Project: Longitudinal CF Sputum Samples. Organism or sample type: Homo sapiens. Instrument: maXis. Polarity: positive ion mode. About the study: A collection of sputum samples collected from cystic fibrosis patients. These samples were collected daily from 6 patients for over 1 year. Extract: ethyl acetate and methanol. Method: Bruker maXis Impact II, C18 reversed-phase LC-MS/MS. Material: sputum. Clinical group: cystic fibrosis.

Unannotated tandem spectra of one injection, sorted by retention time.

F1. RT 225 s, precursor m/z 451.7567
Major (30-100%):
173.1277 184.0711 201.1214 202.0817 230.0762 281.1132 417.2421
Moderate (5-30%):
288.2023 343.1596 401.2273

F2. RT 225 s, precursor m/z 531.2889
Major (30-100%):
215.1381 276.0408
Moderate (5-30%):
120.0818 216.1394 217.1405 245.1268 313.1522 350.6895 362.2066 531.2836

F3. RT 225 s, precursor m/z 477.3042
Major (30-100%):
86.0986 199.1787 227.1739 284.1252 397.2087
Moderate (5-30%):
147.1188 215.1408 228.1750 364.2171 468.2429

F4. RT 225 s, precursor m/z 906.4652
Major (30-100%):
906.4681
Moderate (5-30%):
267.1110 809.0874 900.0977 902.5046 903.5040 903.5539 904.5202
Minor (0-5%):
774.3314 853.8975

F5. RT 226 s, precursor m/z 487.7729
Major (30-100%):
215.1377
Moderate (5-30%):
86.0983 120.0820 197.1326 201.1235 202.1232 243.1376 245.1877 263.1377 418.2413

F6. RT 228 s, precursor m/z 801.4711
Major (30-100%):
500.3041 571.3021 587.3351 652.3657 670.3779 801.4676
Moderate (5-30%):
339.1628 357.1754 369.2108 501.3064

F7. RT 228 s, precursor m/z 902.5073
Major (30-100%):
902.5104
Moderate (5-30%):
288.1588 428.2555 470.2328 517.2047 714.2122 725.5735 759.3483 848.1369 887.0712

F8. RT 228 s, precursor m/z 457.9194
Major (30-100%):
129.1025 199.1791 215.1405 233.1495 328.2224
Moderate (5-30%):
186.1209 187.1441 227.1732 228.1743 416.2860

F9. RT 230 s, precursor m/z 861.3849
Major (30-100%):
861.3837
Minor (0-5%):
229.1526 667.4724 673.2784 850.4230 855.1437 856.8775 857.9224 859.1506 859.5007

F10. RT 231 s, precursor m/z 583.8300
Major (30-100%):
189.1236 229.1520 526.3035 581.3271
Moderate (5-30%):
240.0948 317.1770 325.1846 414.2114 525.2909 582.0029

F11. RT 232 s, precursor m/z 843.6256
Major (30-100%):
843.6238
Minor (0-5%):
230.1621 536.1910 731.0504 739.9569 818.8295 832.1368 836.6077 839.1199 840.9018

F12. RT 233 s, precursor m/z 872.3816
Major (30-100%):
279.1310 872.3837
Moderate (5-30%):
280.1340 791.3702 833.9226 843.6552 844.1330 866.4092 870.1262 870.3859

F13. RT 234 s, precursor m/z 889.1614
Major (30-100%):
843.1307 843.3742 843.6218 843.8721 844.1295 844.3774
Moderate (5-30%):
244.1284 355.1580 844.6299 845.1188

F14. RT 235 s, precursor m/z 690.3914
Major (30-100%):
120.0802 159.0899 201.1241 229.1175 231.1657 357.1769 456.2415 457.2679 687.3721 688.3741

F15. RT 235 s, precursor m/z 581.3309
Major (30-100%):
129.1027 186.1234 203.1406 233.1522 284.1235 486.2583 496.3549 497.3658 579.7468 581.3296

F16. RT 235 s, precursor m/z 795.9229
Major (30-100%):
263.1397 585.3033 795.9237
Moderate (5-30%):
264.1373 323.1704 474.2364 586.3042 633.2371 664.8633 793.3953

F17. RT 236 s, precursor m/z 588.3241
Major (30-100%):
233.1644 261.1582 344.1819 460.2516 573.3350
Moderate (5-30%):
120.0804 263.1434 344.1445 390.2027 588.3255

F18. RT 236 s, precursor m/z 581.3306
Major (30-100%):
581.3309
Moderate (5-30%):
132.1038 233.1477 496.3558 528.3011 531.6202 556.7855 557.2870 575.6579 579.7538

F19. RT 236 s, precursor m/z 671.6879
Major (30-100%):
263.1364 431.2097
Moderate (5-30%):
120.0812 130.0678 264.1408 318.1264 457.2635 516.2952 544.2904 585.3102

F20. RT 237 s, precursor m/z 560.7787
Major (30-100%):
132.1021 223.1079 251.1022 287.1331 380.1445 398.1654
Moderate (5-30%):
231.1705 381.1508 452.2148 497.2326

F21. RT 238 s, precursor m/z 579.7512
Major (30-100%):
159.0893 579.7523
Moderate (5-30%):
160.0978 229.1492 233.1498 500.1989 523.1997 556.7858 576.8555 577.3625

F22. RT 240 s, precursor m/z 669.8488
Major (30-100%):
120.0811 166.0870 227.0983 263.1388 313.1503 669.8433
Moderate (5-30%):
237.1286 323.1702 539.2441 667.3974

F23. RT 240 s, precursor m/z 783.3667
Major (30-100%):
183.1517 211.1456 369.1389 415.2343 416.2363 466.1949
Moderate (5-30%):
467.1939 551.2802 552.2761 579.2767

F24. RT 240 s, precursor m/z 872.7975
Major (30-100%):
279.1350
Moderate (5-30%):
280.1348 327.1751 366.1554 458.2274 674.3492 861.3777 869.8718 870.3630 870.6326

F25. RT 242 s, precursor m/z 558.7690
Major (30-100%):
558.7661
Moderate (5-30%):
120.0802 129.1023 226.1138 229.1541 275.0869 396.6974 465.2142 509.2350 509.7504

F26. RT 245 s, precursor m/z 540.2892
Major (30-100%):
173.1287 263.1375 277.1154
Moderate (5-30%):
86.0973 166.0903 228.1410 435.4934 480.4795 498.0934 507.5038

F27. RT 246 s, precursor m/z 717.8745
Major (30-100%):
263.1367 585.3024
Moderate (5-30%):
166.0852 264.1403 283.1302 313.1594 344.1943 715.3180 715.8566 716.2723

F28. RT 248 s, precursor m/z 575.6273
Major (30-100%):
120.0800 219.1513 247.1426
Moderate (5-30%):
201.1204 230.0738 273.1351 446.2271 476.2053 564.3093 568.2991

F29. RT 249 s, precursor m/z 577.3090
Major (30-100%):
120.0802 219.1491 247.1423
Moderate (5-30%):
86.0975 242.1479 248.1514 564.3167 568.2905 575.2951 575.6365

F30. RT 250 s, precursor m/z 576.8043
Major (30-100%):
120.0806 219.1487 564.3081
Moderate (5-30%):
220.1529 230.0772 247.1426 288.2033 417.2462 476.2127 576.8077

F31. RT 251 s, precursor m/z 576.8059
Major (30-100%):
120.0808 219.1477 247.1420 564.3105
Moderate (5-30%):
121.0850 248.1461 288.2065 476.2126 565.3174 576.8068

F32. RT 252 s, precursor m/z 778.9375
Major (30-100%):
213.1596 342.1999 441.2690 489.2649 553.3007 588.3318 778.9391
Moderate (5-30%):
230.1561 560.3419 589.3427

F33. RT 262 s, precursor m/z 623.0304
Major (30-100%):
475.9942 540.0023 623.0300
Moderate (5-30%):
136.0773 159.0903 331.9500 393.9661 477.9967 541.0176 558.0134

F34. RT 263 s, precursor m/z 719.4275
Major (30-100%):
246.0919 359.1756 472.2594 571.3239 572.3342 719.4288
Moderate (5-30%):
341.2166 360.1700 444.2584 717.7453

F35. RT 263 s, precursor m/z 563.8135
Major (30-100%):
118.0828 173.1263 197.1250 254.1624 256.0980 295.1479 312.1495 376.1951 379.2303 557.3109

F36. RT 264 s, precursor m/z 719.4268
Major (30-100%):
246.0928 359.1752 472.2600 571.3292 719.4184
Moderate (5-30%):
229.1531 341.2123 360.1803 473.2524 543.3361

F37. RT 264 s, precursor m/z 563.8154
Major (30-100%):
86.0958 173.1252 225.1271 245.1250 312.1577 313.1561 351.6992 379.2280 397.2383 425.2397

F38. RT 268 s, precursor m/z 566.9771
Major (30-100%):
199.1813 227.1733 229.1527 340.2603
Moderate (5-30%):
201.1173 213.1567 215.1426 231.1721 344.2574 439.3257

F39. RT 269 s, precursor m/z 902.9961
Major (30-100%):
902.9890
Moderate (5-30%):
213.1610 342.1981 441.2708 477.2704 478.2728 560.3543 589.3489 682.8585 817.4689

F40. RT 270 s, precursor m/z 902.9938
Major (30-100%):
441.2719 477.2701 588.3304 902.9915
Moderate (5-30%):
342.1957 343.2092 489.2808 560.3389 589.3456 633.3668

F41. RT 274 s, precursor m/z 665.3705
Major (30-100%):
173.1272 201.1242
Moderate (5-30%):
136.0741 174.1296 288.1598 428.2864 588.8010 591.3480 592.3484 665.3683

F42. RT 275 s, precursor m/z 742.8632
Major (30-100%):
742.8626
Moderate (5-30%):
246.0864 333.1201 452.1985 462.1800 603.5388 677.3266 733.8647 734.3626 734.8449

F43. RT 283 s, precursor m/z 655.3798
Major (30-100%):
246.0900 341.2221 359.1748 440.2903 442.2650 458.2415 472.2574 473.2589 543.3369 571.3266

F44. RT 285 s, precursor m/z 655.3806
Major (30-100%):
359.1740 442.2656 458.2441 472.2574 571.3242 572.3300
Moderate (5-30%):
246.0899 325.1883 360.1764 509.2745

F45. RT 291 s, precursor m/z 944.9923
Major (30-100%):
187.0905 326.1753 361.2447 590.7615 616.3516 634.2603 670.8281 725.4958 748.4070 944.9882

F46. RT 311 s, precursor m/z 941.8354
Major (30-100%):
182.0585 196.9566 204.0917 444.7778 476.1989 703.4103 796.8613 800.6132 884.9135 939.3792

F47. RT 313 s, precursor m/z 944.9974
Major (30-100%):
177.0964 284.1263 309.1730 366.1414 658.8354 691.8262 793.3576 835.9588 854.2700 944.9976

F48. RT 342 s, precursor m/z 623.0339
Major (30-100%):
540.0066 558.0214 623.0335
Moderate (5-30%):
163.1522 197.1297 231.0547 324.0461 412.7093 413.9815 477.9892

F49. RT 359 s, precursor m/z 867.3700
Major (30-100%):
453.1655
Moderate (5-30%):
170.1591 250.1237 283.0166 454.1723 455.1649 504.5649 546.2491 603.5360 604.5318

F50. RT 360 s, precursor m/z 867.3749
Major (30-100%):
453.1642 454.1701
Moderate (5-30%):
229.1286 455.1848 542.2539 603.5256 604.5157 711.3777 747.4673 867.3687

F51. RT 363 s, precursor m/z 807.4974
Major (30-100%):
437.1915 438.1946
Moderate (5-30%):
184.0744 214.1326 215.1425 269.2217 594.6868 615.8266 619.5311 793.4549

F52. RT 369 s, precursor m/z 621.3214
Major (30-100%):
143.1147 147.1073 149.1309 197.0242 249.1620 391.7577 470.7433 562.2640 563.2697 621.3186

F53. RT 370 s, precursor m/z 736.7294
Major (30-100%):
184.0739 734.5707
Moderate (5-30%):
136.0736 185.0794 249.1699 348.1906 437.2026 438.1986 672.3306 674.9653

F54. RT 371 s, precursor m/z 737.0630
Major (30-100%):
184.0716 734.5755
Moderate (5-30%):
161.0931 243.1099 249.1575 556.2820 596.3249 669.3690 669.8488 725.8935

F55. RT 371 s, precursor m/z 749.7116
Major (30-100%):
184.0726 249.1591 361.2728 437.1919 605.5447
Moderate (5-30%):
438.1942 606.5446 607.5532 611.5338 746.5930

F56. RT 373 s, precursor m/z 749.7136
Major (30-100%):
136.0738 184.0715 249.1569 277.1466 278.1588 348.1899 361.2783 437.1905 605.5477 606.5577

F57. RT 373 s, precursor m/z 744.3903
Major (30-100%):
184.0736 603.5275 605.5455 606.5421
Moderate (5-30%):
136.0780 201.0798 249.1561 277.1597 337.1133 605.3442

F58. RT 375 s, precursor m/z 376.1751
Major (30-100%):
105.0331 149.0602
Moderate (5-30%):
150.0632
Minor (0-5%):
95.0436 144.9243 205.0397 288.2614

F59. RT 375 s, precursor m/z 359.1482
Major (30-100%):
105.0331 149.0591
Moderate (5-30%):
91.0560 98.9766 106.0582 150.0625 158.9021 297.1606 302.8234 357.1569

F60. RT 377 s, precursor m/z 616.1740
Major (30-100%):
616.1775
Moderate (5-30%):
102.0571 289.1736 337.0958 399.6856 448.8422 540.2693 557.1613 558.1620 614.1866

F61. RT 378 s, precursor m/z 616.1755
Major (30-100%):
557.1631 616.1812
Moderate (5-30%):
203.1800 337.1056 337.1721 415.9405 443.2802 557.1248 613.3521 614.1844

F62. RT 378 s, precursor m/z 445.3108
Major (30-100%):
445.3090
Moderate (5-30%):
123.0487 141.1013 149.0585 198.9706 266.0247 280.9466 288.9879 337.1018 342.9887

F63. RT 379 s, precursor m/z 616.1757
Major (30-100%):
337.1032 557.1582 616.1785
Moderate (5-30%):
120.0807 358.9696 369.2219 557.2994 558.1628 559.1794 614.1951

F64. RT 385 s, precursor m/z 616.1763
Major (30-100%):
616.1778
Moderate (5-30%):
557.1658 557.2349 558.1616
Minor (0-5%):
119.0948 129.1029 337.1047 397.0918 478.9777 614.1781

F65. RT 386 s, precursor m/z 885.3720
Major (30-100%):
341.3029 627.5328 885.3743
Moderate (5-30%):
111.1174 203.1723 283.0232 383.2195 628.5369 765.3318 825.3431

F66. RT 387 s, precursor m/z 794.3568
Major (30-100%):
184.0738 794.3562
Moderate (5-30%):
165.0961 195.0358 337.2826 381.1275 505.9563 706.3771 734.3357 735.3329

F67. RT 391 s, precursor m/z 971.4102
Major (30-100%):
971.4099
Moderate (5-30%):
264.2749 329.2002 426.3032 612.5992 630.6127 631.6337 775.1205 911.3783 954.7252

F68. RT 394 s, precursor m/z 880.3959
Major (30-100%):
880.3889
Moderate (5-30%):
120.0780 184.0778 283.0121 470.2021 541.2269 603.5375 821.3651 824.3848 875.1872

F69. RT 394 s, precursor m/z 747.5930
Major (30-100%):
184.0736 605.5505
Moderate (5-30%):
124.9965 184.1108 186.0784 265.2514 339.2909 577.5168 604.5361 606.5502

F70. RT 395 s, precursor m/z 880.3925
Major (30-100%):
603.5265 880.3936
Moderate (5-30%):
171.1107 184.0703 318.2487 452.8682 457.2227 577.0114 820.3821 821.3924

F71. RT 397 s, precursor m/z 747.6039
Major (30-100%):
184.0732 605.5507
Moderate (5-30%):
603.5303 604.5385 606.5441 607.5521 687.2487
Minor (0-5%):
110.0701 504.3508 583.2610

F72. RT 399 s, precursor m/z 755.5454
Major (30-100%):
184.0731 382.2676 755.5469
Moderate (5-30%):
136.0729 268.2296 361.2732 373.2802 467.3663 495.3535 496.3635

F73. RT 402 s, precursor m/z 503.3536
Major (30-100%):
503.3568
Moderate (5-30%):
93.0679 94.0711 98.9815 144.0805 164.0087 185.0735 339.2887 369.0815 402.7306

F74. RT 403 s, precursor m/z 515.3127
Major (30-100%):
104.1079 459.2450
Moderate (5-30%):
146.9804 313.2708 460.2451 478.3298 485.7751 486.2820 515.3138
Minor (0-5%):
479.3308

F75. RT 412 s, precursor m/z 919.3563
Major (30-100%):
339.2885 438.3000 480.3088 481.3141 482.3609
Moderate (5-30%):
340.2939 439.2988 462.2914 482.2588 483.3618

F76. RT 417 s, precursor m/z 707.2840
Major (30-100%):
184.0730
Moderate (5-30%):
185.0777 365.1340
Minor (0-5%):
86.0941 120.0807 125.0019 184.1096 366.1355 461.1958 563.5386

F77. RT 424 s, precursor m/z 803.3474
Major (30-100%):
184.0729 803.3429
Moderate (5-30%):
301.1920 361.1662 365.1334 421.2281 421.2709 464.3062 478.3177 744.3323

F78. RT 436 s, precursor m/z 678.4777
Major (30-100%):
184.0720 291.2292
Moderate (5-30%):
133.0850 177.1271 247.2082 292.2483 365.1299 493.3851 495.4068 661.4457

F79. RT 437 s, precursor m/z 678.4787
Major (30-100%):
184.0728 291.2294
Moderate (5-30%):
147.0779 165.0894 209.1196 247.2073 335.2582 493.3841 661.4430 663.4496

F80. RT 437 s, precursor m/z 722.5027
Major (30-100%):
184.0731
Moderate (5-30%):
133.0855 175.0919 177.1098 185.0742 247.2056 291.2337 361.2727 380.2393 666.4825

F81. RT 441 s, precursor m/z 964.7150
Major (30-100%):
341.3048 482.3227 483.3276
Moderate (5-30%):
117.0912 421.2689 464.3108 484.3226
Minor (0-5%):
175.1375 310.3126 342.3054

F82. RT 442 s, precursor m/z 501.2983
Major (30-100%):
461.2633
Moderate (5-30%):
341.3058 443.2502 462.2647
Minor (0-5%):
120.9685 361.2763 381.2997 461.4595 477.2288 479.7697

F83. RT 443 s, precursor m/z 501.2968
Major (30-100%):
461.2627
Moderate (5-30%):
177.1118 341.3143 359.2146 361.2796 443.2512 462.2678
Minor (0-5%):
264.2684 363.2850 460.2150

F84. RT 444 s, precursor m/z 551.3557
Major (30-100%):
184.0725 551.3523
Moderate (5-30%):
379.1034 506.3538
Minor (0-5%):
166.0750 185.0747 229.2012 321.0419 532.3785 540.2830

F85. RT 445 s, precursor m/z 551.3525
Major (30-100%):
184.0744 551.3514
Moderate (5-30%):
124.9976 185.0797 271.1466 341.3078
Minor (0-5%):
86.0955 256.0121 470.3144 533.8520

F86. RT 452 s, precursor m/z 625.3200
Major (30-100%):
191.1080 251.1296 622.0284 625.3180
Moderate (5-30%):
179.1095 371.1760 453.1729 477.9882 623.0185 623.3130

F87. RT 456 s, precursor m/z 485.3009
Major (30-100%):
445.2667
Moderate (5-30%):
146.0023 176.9942 195.0057 308.9505 341.3047 342.3125 427.2509 446.2650 483.2938

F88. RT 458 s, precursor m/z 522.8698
Major (30-100%):
115.0774 175.1370 184.0714 273.1660 339.2917 341.2971 389.2532
Moderate (5-30%):
352.2817 447.3074 478.3452

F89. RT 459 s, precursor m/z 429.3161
Major (30-100%):
429.3173
Moderate (5-30%):
124.9959 184.0805 198.9657 280.0832 290.1075 295.1178 303.0149 321.2003 324.3284

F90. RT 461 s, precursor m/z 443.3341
Major (30-100%):
165.0893 181.1178 443.3314
Moderate (5-30%):
99.0784 167.1107 182.1219 206.1132 257.1483 297.2007 321.1397

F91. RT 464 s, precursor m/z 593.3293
Major (30-100%):
593.3278
Moderate (5-30%):
104.1065 191.0393 201.1066 228.1330 294.1534 338.1988 552.2633
Minor (0-5%):
111.0803 172.0651

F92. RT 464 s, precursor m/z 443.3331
Major (30-100%):
165.0882 443.3299
Moderate (5-30%):
81.0920 181.1182 184.0707 194.1138 208.1404 212.1259 268.2952 355.1873

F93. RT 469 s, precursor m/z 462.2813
Major (30-100%):
181.1229 208.1320 290.1375 462.2842
Moderate (5-30%):
163.1071 190.9618 216.0964 226.1445 350.1598 402.2556

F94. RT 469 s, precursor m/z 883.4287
Major (30-100%):
341.3038 603.5425 627.5296 883.4250
Moderate (5-30%):
186.0760 270.1593 283.0203 604.5435 628.5411 823.3896

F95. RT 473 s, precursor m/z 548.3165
Major (30-100%):
376.1745 488.2986 548.3145
Moderate (5-30%):
119.0853 188.1474 207.1366 252.1593 376.2496 428.2761 489.2938

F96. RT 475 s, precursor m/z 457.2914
Major (30-100%):
457.2962
Moderate (5-30%):
145.0996 147.1185 162.9958 190.1208 199.9685 202.1422 225.2169 226.1469 239.0888

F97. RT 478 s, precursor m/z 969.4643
Major (30-100%):
264.2669 630.6176
Moderate (5-30%):
282.2856 341.3033 612.6192 631.6221 954.7212 955.7325 965.4742 969.4642

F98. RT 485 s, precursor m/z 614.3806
Major (30-100%):
138.0547 168.0639 186.0761 204.0865 264.2694 265.2718 520.5057
Moderate (5-30%):
144.0637 366.1364 502.4926

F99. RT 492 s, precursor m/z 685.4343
Major (30-100%):
184.0731
Moderate (5-30%):
125.0009 685.4319
Minor (0-5%):
123.0855 184.1167 264.2673 496.2636 553.3291 609.3980 625.3875

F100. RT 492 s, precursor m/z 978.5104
Major (30-100%):
978.5038
Moderate (5-30%):
184.0797 264.2696 265.2758 422.3146 481.3392 540.2162 631.6179 632.6343 976.5312
